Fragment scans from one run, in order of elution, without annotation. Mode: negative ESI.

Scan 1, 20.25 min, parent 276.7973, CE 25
92.9262 1
126.9032 38
202.9381 1
204.9387 1
208.9543 1
209.0770 1
276.7972 100

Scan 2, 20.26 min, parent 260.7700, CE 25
125.0954 10
126.9032 100
144.8694 2
170.7984 3
187.0958 27
229.7703 3
256.2309 3
260.7698 90

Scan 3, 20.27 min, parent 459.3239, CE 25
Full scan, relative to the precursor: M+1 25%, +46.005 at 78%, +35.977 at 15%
102.9555 4
110.9230 3
113.9689 2
123.8327 3
126.9029 5
185.8980 3
240.7911 3
265.1467 12
323.1049 6
459.3237 100

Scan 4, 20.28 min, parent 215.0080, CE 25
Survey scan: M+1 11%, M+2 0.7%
214.9581 1
215.0079 100

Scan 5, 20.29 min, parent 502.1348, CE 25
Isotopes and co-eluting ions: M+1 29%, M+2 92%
130.1549 6
146.8466 7
220.8505 22
229.9146 8
229.9524 9
456.1296 100

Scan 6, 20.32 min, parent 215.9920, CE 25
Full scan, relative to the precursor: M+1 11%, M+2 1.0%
125.8713 4
144.0071 2
157.8612 4
215.9916 100

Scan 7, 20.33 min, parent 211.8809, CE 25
126.9032 100
211.8807 22

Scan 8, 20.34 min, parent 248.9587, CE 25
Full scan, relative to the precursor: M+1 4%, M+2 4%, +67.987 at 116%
99.9237 1
112.9838 100
115.9187 1
180.9709 2

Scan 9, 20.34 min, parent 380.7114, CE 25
110.9248 1
126.9032 100
184.8608 1
227.8950 2
227.9184 1
380.7117 66

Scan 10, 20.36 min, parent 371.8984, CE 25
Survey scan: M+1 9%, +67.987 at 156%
87.6547 15
98.2632 18
106.7560 15
156.4047 17
202.3434 16
229.4949 26
235.9243 100
264.9537 15

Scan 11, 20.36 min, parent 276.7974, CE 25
92.9264 1
126.9032 36
144.8948 1
202.9372 1
204.9390 1
208.9547 1
209.0773 1
218.9179 1
232.8023 1
276.7972 100

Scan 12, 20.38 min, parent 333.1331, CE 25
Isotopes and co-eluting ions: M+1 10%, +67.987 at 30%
112.9839 21
113.8671 2
228.0277 4
228.0496 2
265.1460 100
265.1787 3

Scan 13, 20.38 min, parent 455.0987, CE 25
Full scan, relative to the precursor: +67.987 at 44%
112.9838 100
126.9572 17
208.8907 19
220.9396 17
265.3089 18
362.3145 17
366.6863 17

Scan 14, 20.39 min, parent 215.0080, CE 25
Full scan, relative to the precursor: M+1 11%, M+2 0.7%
214.9590 1
215.0078 100
215.0468 1
215.0566 1

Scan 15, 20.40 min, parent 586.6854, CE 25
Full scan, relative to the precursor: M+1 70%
99.1136 2
126.9032 100
241.7460 2
586.6844 16

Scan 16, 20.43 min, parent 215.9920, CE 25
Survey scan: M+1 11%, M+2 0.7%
125.8715 1
144.0071 2
157.8610 2
215.9915 100

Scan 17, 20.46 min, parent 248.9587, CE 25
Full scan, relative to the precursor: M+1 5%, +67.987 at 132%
112.9838 100
180.9712 1

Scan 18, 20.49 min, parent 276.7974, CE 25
110.9285 1
126.9032 39
226.9617 2
276.7972 100

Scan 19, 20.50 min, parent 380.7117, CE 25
126.9032 100
144.8603 3
144.8735 4
168.0189 4
205.0836 4
230.8360 6
244.8857 8
277.9774 4
345.6637 4
380.7115 59

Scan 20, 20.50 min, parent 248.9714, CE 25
112.9838 100
180.9714 1
248.9713 21

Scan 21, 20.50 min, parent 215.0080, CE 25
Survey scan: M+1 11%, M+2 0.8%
215.0078 100
215.0468 1
215.0569 1

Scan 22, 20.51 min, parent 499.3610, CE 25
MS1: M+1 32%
125.0954 100
126.9028 7
158.9764 66
187.0959 45
226.9643 52
243.1228 41
255.2311 88
261.1328 48
269.2069 5
294.9507 8
384.8542 6
410.9830 6
499.3622 55

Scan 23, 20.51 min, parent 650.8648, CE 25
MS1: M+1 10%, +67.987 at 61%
153.0006 5
174.9543 92
226.9636 5
242.9415 100
263.7452 5
310.9291 41
378.9156 12
477.3494 5
489.6910 5
646.9310 5

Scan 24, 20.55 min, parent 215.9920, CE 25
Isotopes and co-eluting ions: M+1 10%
144.0071 2
215.9916 100

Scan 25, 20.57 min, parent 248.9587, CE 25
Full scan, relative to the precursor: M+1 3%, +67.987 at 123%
112.9838 100
180.9711 1

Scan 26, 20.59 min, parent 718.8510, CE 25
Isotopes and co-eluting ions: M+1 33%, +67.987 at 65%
112.9840 11
174.9542 65
178.0802 3
226.9635 9
242.9419 100
250.1404 4
294.9522 4
310.9291 49
378.9153 27
437.7169 3
446.9043 7
515.1801 3
554.1588 3
637.0604 3

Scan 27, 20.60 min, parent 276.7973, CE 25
110.9180 1
126.9032 41
228.6998 1
276.7973 100

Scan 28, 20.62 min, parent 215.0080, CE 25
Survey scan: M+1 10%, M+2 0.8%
214.9592 1
214.9689 1
215.0079 100
215.0468 1
215.0563 1

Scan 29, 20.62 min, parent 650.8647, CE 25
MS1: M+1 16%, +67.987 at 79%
96.8792 3
114.0560 3
120.8759 3
144.8898 3
158.9755 4
174.9540 71
226.9579 5
226.9793 4
242.9135 3
242.9417 100
261.9475 3
310.9284 40
378.9164 14

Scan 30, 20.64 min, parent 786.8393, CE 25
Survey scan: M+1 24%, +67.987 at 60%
112.9839 16
158.9764 8
174.9541 54
226.9633 7
242.9415 100
248.9566 6
260.1491 5
292.8203 5
294.9537 6
310.9286 56
378.9165 53
446.9013 11
743.7969 5
774.6546 4

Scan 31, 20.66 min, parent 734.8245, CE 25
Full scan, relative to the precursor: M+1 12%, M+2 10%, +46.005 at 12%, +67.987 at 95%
112.9839 57
145.1384 6
146.9367 17
174.9546 26
180.9717 7
190.9269 100
197.8965 5
242.9414 42
248.9594 25
258.9137 42
310.9290 21
326.9013 52
378.9170 8
394.8870 38

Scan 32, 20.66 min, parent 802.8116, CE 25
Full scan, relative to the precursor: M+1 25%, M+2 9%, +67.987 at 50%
112.9838 83
146.9366 22
174.9537 32
180.9698 20
190.9265 100
242.9421 79
248.9582 45
258.9133 67
310.9290 39
316.9457 18
326.9007 73
378.9158 27
394.8920 63
523.0134 14

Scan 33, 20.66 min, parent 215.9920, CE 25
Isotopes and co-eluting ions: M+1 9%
144.0069 2
215.9917 100

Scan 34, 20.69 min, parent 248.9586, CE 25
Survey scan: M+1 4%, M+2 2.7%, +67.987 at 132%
112.9838 100
180.9118 1
180.9711 2

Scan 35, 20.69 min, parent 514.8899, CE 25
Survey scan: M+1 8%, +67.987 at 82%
78.9801 1
112.8632 1
146.9598 2
158.9767 3
174.9542 100
226.9657 2
227.1818 3
242.9130 3
242.9417 66
306.8119 1
310.9294 12
378.9123 1
511.9530 1

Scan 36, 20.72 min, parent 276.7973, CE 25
107.8466 1
126.9032 43
144.8859 1
276.7972 100

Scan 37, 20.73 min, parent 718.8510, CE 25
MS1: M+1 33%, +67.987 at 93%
110.9317 3
112.9838 12
158.9764 4
174.9542 61
190.8748 3
226.9646 9
242.9416 100
294.9522 6
310.9291 53
323.2543 4
333.1187 3
362.9398 5
378.9157 33
446.9034 4

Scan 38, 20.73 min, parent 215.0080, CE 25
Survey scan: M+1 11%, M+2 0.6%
214.9590 1
215.0079 100
215.0470 1
215.0568 1

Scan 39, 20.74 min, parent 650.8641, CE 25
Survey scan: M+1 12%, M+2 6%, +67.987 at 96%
128.1041 5
158.9766 6
174.9543 86
199.0847 5
226.9654 8
242.9418 100
276.1414 6
310.9290 36
378.9171 14
554.5212 5

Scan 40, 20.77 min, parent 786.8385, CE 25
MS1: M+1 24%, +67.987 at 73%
112.9841 19
174.9539 42
226.9647 13
229.8304 7
242.9416 100
294.9529 7
310.9291 50
316.9470 6
364.1451 5
378.9159 52
446.8394 6
446.9049 15
495.0956 5
654.9795 5

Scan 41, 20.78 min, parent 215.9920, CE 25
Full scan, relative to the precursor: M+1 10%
144.0072 2
215.9919 100

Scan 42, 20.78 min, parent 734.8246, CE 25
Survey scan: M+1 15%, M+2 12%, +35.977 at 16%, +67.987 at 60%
112.9839 48
146.9367 14
174.9543 36
180.9715 11
190.9266 100
242.9413 67
248.9580 20
258.9136 52
310.9282 32
326.8558 8
326.9000 61
378.9160 16
394.8876 31
579.5256 6

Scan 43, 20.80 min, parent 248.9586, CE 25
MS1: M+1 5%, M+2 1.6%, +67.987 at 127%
112.9838 100
180.9109 3
180.9715 1

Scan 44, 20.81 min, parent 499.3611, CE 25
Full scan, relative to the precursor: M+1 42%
97.0639 7
125.0954 100
144.8790 6
158.9765 59
174.9539 10
187.0957 54
202.8143 6
226.9643 46
243.1217 39
255.2309 94
261.1324 46
294.8871 14
294.9512 11
499.3630 36

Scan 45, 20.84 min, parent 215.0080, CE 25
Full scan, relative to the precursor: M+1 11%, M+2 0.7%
214.9591 1
215.0079 100
215.0470 1
215.0564 1

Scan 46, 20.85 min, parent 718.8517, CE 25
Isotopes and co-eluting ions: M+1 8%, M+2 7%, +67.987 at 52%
110.9220 5
112.9839 13
158.9757 7
174.9542 76
183.8927 5
226.9631 20
242.9416 100
259.9899 5
294.9501 5
310.8607 10
310.9291 61
378.8619 6
378.9157 32
446.8400 7

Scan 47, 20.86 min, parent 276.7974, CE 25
84.9936 1
86.0206 1
126.9032 37
174.9535 3
209.0777 2
226.0091 1
252.7780 2
276.7972 100

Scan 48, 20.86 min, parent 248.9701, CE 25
112.9838 100
136.9082 1
180.9108 7
180.9709 2
248.9714 30

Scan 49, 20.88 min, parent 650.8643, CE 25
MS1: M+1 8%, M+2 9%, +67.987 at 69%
174.9540 89
226.8578 31
242.9417 100
310.9293 49
378.8521 11
378.9162 18

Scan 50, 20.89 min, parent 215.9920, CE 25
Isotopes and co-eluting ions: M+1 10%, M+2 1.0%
125.8714 1
144.0070 2
157.8607 1
215.9916 100

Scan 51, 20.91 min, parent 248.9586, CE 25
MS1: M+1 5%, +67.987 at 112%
112.9838 100
136.9079 2
180.9106 9
180.9719 2

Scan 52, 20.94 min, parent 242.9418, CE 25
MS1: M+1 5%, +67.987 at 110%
146.9592 29
174.9541 100

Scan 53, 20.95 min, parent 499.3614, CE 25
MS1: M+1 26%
97.0640 10
125.0953 100
158.9763 81
174.9541 28
187.0955 63
226.9636 81
229.7877 10
243.1214 46
255.2309 100
261.1313 59
294.8868 36
294.9508 13
362.8775 15
499.3616 51

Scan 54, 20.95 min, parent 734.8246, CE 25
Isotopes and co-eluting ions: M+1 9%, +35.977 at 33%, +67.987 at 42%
111.0241 19
112.9839 73
174.9545 59
190.9259 100
242.9415 95
248.9591 17
258.9142 50
310.9282 43
326.8416 21
326.9023 60
378.9157 43
394.8868 35
446.8433 25

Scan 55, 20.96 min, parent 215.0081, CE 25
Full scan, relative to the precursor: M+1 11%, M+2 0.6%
214.9581 1
215.0077 100
215.1255 1

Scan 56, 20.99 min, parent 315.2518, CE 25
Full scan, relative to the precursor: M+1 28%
98.9370 2
110.9210 2
112.9837 5
126.9039 2
178.8962 2
178.9462 3
178.9570 2
246.8859 2
246.9423 5
287.2193 2
297.2420 2
315.2517 100

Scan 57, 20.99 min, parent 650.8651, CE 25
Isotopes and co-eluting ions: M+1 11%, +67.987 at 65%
128.1557 12
128.9053 14
174.9548 66
197.1787 13
227.2586 37
233.1234 12
242.9414 100
310.9304 35
378.8517 14
513.3688 14

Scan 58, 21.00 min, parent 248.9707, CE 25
112.9838 100
136.9082 2
180.9105 22
180.9707 1
248.9714 63

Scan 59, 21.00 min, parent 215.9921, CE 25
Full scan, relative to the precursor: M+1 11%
144.0071 2
157.8611 1
215.9915 100

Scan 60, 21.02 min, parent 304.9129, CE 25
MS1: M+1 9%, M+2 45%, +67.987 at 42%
102.9471 2
126.9032 1
130.9818 5
146.9372 3
146.9592 16
158.9766 14
168.0383 1
174.9542 100
248.9179 4
276.9177 2
304.9125 4

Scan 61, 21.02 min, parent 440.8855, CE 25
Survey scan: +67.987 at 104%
107.1192 3
110.9128 3
110.9303 5
146.9368 4
158.9768 26
174.9543 83
276.9141 5
282.2918 4
304.9119 100

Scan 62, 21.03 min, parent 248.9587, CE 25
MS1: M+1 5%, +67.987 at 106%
112.9838 100
136.9082 3
152.9160 1
180.9104 26
180.9713 2
198.9214 2

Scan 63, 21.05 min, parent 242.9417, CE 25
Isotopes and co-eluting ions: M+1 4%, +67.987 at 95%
146.9592 28
174.9541 100
189.0065 1
227.7977 1

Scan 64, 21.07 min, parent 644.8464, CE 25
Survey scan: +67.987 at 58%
98.9538 16
174.9540 23
226.9642 17
304.9111 100

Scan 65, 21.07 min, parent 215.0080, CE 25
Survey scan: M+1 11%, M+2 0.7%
214.9588 1
215.0078 100
215.0466 1
215.0570 1

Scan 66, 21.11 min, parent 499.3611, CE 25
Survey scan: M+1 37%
125.0954 100
158.9772 42
174.9541 33
187.0956 45
226.9639 53
243.1212 47
250.8942 9
255.2308 97
261.1322 61
294.8872 63
294.9495 11
304.9123 12
362.8767 22
499.3619 54

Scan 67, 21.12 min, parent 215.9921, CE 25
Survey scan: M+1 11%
144.0071 3
215.9918 100

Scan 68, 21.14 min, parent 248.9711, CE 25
110.9228 1
112.9838 100
136.9080 2
152.9155 2
180.9105 50
180.9715 2
198.9204 3
248.9714 68

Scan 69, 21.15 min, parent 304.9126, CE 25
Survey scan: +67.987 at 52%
130.9822 3
146.9370 2
146.9592 15
158.9767 10
174.9541 100
248.9192 3
276.9172 2
304.9121 3

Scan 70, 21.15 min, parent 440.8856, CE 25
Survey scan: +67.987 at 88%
158.9766 20
174.9541 90
197.2167 3
229.8346 5
304.9119 100
321.9313 4

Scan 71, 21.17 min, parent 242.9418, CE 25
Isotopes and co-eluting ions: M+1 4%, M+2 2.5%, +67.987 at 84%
146.9593 26
174.9542 100

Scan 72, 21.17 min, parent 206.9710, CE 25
109.8639 1
110.9257 1
118.9912 14
121.0275 5
139.0005 2
161.0441 2
162.9810 100
163.0744 1
206.9708 47

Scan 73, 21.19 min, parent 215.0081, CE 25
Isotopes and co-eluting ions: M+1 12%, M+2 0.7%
214.9594 1
215.0079 100
215.0468 1
215.0570 1
215.1271 1

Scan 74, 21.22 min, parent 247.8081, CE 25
119.0593 2
247.8079 100

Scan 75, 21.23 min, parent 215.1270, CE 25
214.9584 1
215.0078 100
215.0469 1
215.0564 1
215.1259 1

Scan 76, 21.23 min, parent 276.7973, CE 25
126.9032 44
146.9592 7
158.9758 3
174.9537 20
241.2952 3
276.7973 100

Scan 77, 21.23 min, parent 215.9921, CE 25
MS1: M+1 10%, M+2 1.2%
125.8714 1
144.0074 2
157.8612 3
215.9914 100

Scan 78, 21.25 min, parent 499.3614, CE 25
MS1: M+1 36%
97.0640 9
125.0954 100
158.9771 13
164.9256 8
174.9546 24
187.0956 57
226.9639 9
243.1219 49
255.2306 98
261.1327 46
294.8879 65
304.9117 14
362.8773 23
499.3634 47

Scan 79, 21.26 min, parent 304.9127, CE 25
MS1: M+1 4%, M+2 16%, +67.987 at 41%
130.9817 4
146.9373 2
146.9592 16
158.9768 10
174.9542 100
190.9265 1
248.9209 2
276.9169 1
304.9114 4

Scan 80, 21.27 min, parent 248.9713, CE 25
94.9077 1
112.9838 88
136.9080 2
152.9158 2
180.9104 80
184.0467 1
198.9211 4
220.9044 2
229.7930 2
241.7905 1
248.9714 100

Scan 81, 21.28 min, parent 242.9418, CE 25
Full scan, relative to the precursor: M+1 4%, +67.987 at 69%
146.9593 26
174.9542 100
174.9906 1

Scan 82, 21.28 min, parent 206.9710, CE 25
118.9912 16
121.0277 4
139.0000 2
161.0432 2
162.9810 100
163.0748 1
163.1108 1
206.9708 48

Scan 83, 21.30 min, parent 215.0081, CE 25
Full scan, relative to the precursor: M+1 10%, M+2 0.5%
214.9585 1
215.0079 100
215.1260 1

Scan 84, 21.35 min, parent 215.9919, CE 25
144.0073 2
215.9916 100

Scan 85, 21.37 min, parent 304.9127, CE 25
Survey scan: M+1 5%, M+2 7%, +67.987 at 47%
130.9821 2
146.9373 1
146.9593 18
158.9766 6
174.9542 100
248.9193 1
276.9178 1
304.9109 3

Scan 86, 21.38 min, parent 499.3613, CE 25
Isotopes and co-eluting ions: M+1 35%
125.0953 100
158.9763 30
174.9536 23
187.0960 47
226.9637 25
227.2778 17
243.1218 34
255.2311 88
261.1320 39
278.9124 15
294.8880 95
304.9126 16
362.8778 28
499.3612 44

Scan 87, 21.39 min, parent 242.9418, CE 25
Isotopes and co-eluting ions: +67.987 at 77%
146.9593 28
174.9542 100

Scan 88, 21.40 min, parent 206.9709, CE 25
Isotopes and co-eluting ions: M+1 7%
118.9912 15
121.0276 3
161.0433 2
162.9810 100
206.9709 44

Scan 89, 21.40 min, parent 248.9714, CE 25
88.8720 1
95.0199 1
112.9838 82
136.9080 3
152.9156 3
180.9103 100
198.9208 6
220.9032 3
248.9713 100

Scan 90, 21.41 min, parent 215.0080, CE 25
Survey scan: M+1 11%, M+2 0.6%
214.9582 1
215.0078 100
215.0469 1
215.0559 1
215.1254 1

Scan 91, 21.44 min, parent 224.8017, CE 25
126.9032 5
224.8016 100

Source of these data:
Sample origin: Mus musculus
MS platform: Thermo Q Exactive Plus Orbitrap
Study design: Hepatic lipidomics in mice tests how overexpressed LBP (LBP knock-in) changes liver lipid composition on normal or 16-week high-fat diet. A second set compares wild-type mice after 24 h fasting with and without 3 h N-acetylcysteine treatment.
Genotype: wild type
Time: 16 weeks
Method: negative mode, reversed phase C18
Material: liver
Treatment: normal diet
Project: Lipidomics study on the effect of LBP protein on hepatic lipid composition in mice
